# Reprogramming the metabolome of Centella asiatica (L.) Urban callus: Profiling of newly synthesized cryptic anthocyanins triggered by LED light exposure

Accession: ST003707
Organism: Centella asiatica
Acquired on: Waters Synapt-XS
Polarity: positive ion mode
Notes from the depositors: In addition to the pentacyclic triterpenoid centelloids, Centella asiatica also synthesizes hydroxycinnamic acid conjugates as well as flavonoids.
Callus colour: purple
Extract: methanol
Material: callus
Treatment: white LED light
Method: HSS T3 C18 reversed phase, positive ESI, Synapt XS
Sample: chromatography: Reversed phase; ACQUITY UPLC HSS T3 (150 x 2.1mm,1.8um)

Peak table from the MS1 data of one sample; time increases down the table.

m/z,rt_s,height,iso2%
522.384,914,3.6e2,-
548.838,914,3.0e2,-
207.144,914,2.8e2,-
535.380,914,2.6e2,-
710.533,914,2.5e2,-
687.571,914,2.4e2,-
544.384,914,2.1e2,-
521.372,914,6.7e2,-
526.331,914,6.8e2,-
502.338,914,4.7e2,-
526.828,914,3.8e2,-
504.835,914,2.0e2,-
980.680,915,3.1e2,32
297.268,915,2.8e2,-
981.663,915,2.4e2,-
499.364,915,2.4e2,-
981.698,915,2.0e2,-
504.319,915,4.9e2,-
711.574,915,2.5e2,-
936.667,915,3.5e2,14
941.612,915,2.9e2,-
280.123,915,2.6e2,-
199.196,915,2.5e2,-
937.645,915,2.1e2,-
502.347,915,3.3e2,-
897.598,915,2.5e2,-
479.819,915,2.0e2,-
892.624,916,3.0e2,-
279.261,916,2.1e2,-
733.560,916,4.0e2,-
853.556,916,3.0e2,-
809.518,916,2.5e2,-
897.576,916,2.3e2,-
710.547,916,3.2e2,-
170.113,916,2.8e2,-
804.562,916,4.1e2,-
848.589,916,3.1e2,-
848.617,916,2.0e2,-
731.529,917,2.0e2,-
733.536,917,4.6e2,-
242.306,917,3.9e2,-
760.532,917,3.9e2,-
716.490,917,3.2e2,-
809.535,917,2.5e2,-
809.504,917,2.3e2,-
716.512,917,2.7e2,-
343.200,917,5.6e2,-
765.492,917,3.1e2,-
677.419,917,2.5e2,-
721.454,918,4.1e2,-
721.473,918,2.5e2,-
729.590,918,2.0e2,-
677.432,918,3.0e2,-
672.475,918,2.7e2,-
704.613,918,2.4e2,-
206.107,918,3.1e2,-
190.067,918,2.3e2,-
734.545,918,2.2e2,-
577.570,918,2.9e2,-
589.368,918,2.2e2,-
628.441,918,2.1e2,-
633.398,919,3.0e2,-
628.456,919,2.0e2,-
174.146,919,3.0e2,-
601.564,919,2.1e2,-
711.560,919,4.0e2,-
600.574,920,2.4e2,-
297.270,920,4.5e2,-
319.250,920,2.4e2,-
267.293,920,2.0e2,-
599.558,920,5.3e2,-
301.100,920,2.8e2,-
183.143,920,2.2e2,-
279.260,920,2.1e2,-
731.543,920,2.0e2,-
711.574,920,2.7e2,-
207.144,920,2.1e2,-
297.266,921,3.8e2,-
158.168,921,2.0e2,-
171.163,921,4.4e2,-
201.211,921,2.4e2,-
734.552,921,2.6e2,-
199.200,921,2.6e2,-
248.192,921,7.0e2,-
242.304,921,3.6e2,-
687.559,922,3.6e2,-
728.593,922,2.3e2,-
283.288,922,3.9e2,-
319.258,922,2.0e2,-
230.158,923,2.7e2,-
704.592,923,2.7e2,-
228.250,923,4.2e2,-
600.565,923,2.9e2,-
269.281,923,2.5e2,-
165.129,924,7.2e2,-
231.148,924,2.2e2,-
183.138,924,2.9e2,-
199.196,924,2.3e2,-
728.589,924,2.2e2,-
731.526,925,2.6e2,-
710.549,925,4.1e2,-
601.576,925,2.2e2,-
209.126,925,2.0e2,-
174.144,926,4.0e2,-
704.572,926,2.9e2,-
267.292,926,2.6e2,-
600.548,926,2.2e2,-
599.554,926,4.9e2,-
731.531,926,2.1e2,-
710.534,927,3.1e2,-
557.365,927,3.8e2,-
687.548,927,2.3e2,-
733.546,928,5.7e2,-
183.142,928,3.4e2,-
728.587,928,2.1e2,-
731.521,928,2.0e2,-
705.580,928,2.0e2,-
217.126,928,3.4e2,-
342.133,929,4.3e2,-
687.568,929,2.6e2,-
557.377,929,2.1e2,-
360.272,929,2.7e2,-
158.112,929,2.6e2,-
229.162,929,4.8e2,-
199.197,929,2.8e2,-
711.569,929,3.3e2,-
383.254,929,2.7e2,-
687.557,930,3.4e2,-
704.588,930,3.0e2,-
281.272,930,2.0e2,-
267.213,930,3.2e2,-
280.121,930,2.8e2,-
601.565,930,2.1e2,-
734.539,931,2.0e2,-
301.096,931,2.0e2,-
704.576,931,2.9e2,-
327.285,931,5.0e2,-
283.287,932,2.7e2,-
299.287,932,2.0e2,-
731.531,932,2.0e2,-
728.579,932,2.1e2,-
711.553,932,4.2e2,-
600.548,932,2.9e2,-
158.111,932,2.6e2,-
371.309,933,4.0e2,-
415.347,933,2.3e2,-
704.590,933,3.1e2,-
577.561,933,2.3e2,-
360.275,933,2.2e2,-
267.293,933,3.6e2,-
242.306,933,4.0e2,-
230.162,934,4.0e2,-
228.251,934,2.9e2,-
577.574,934,2.0e2,-
217.130,935,2.1e2,-
187.143,935,3.2e2,-
498.384,935,3.0e2,-
454.355,935,2.8e2,-
710.556,935,3.9e2,-
297.273,935,2.0e2,-
280.121,935,3.1e2,-
217.124,935,2.7e2,-
301.098,935,2.4e2,-
711.551,936,3.8e2,-
170.112,936,3.3e2,-
342.139,936,2.7e2,-
360.279,936,2.6e2,-
355.320,936,2.2e2,-
710.578,937,2.0e2,-
600.562,937,2.9e2,-
342.123,937,2.6e2,-
301.111,937,2.2e2,-
301.102,937,2.2e2,-
639.464,938,2.2e2,-
370.329,938,2.3e2,-
731.516,938,2.1e2,-
577.581,938,2.0e2,-
590.479,938,3.8e2,-
577.568,938,2.4e2,-
634.517,938,2.4e2,-
734.536,938,2.2e2,-
376.281,938,2.2e2,-
639.464,938,2.2e2,-
728.584,938,2.2e2,-
231.145,938,2.0e2,-
601.561,938,2.0e2,-
599.571,938,3.9e2,-
414.361,938,3.7e2,-
595.438,938,2.7e2,-
283.285,939,2.5e2,-
546.449,939,4.4e2,-
217.128,939,2.9e2,-
507.376,939,6.4e2,-
551.402,939,4.4e2,-
458.387,939,3.4e2,-
502.429,939,2.9e2,-
225.156,939,3.7e2,-
734.553,939,2.6e2,-
280.120,940,3.0e2,-
242.306,941,4.1e2,-
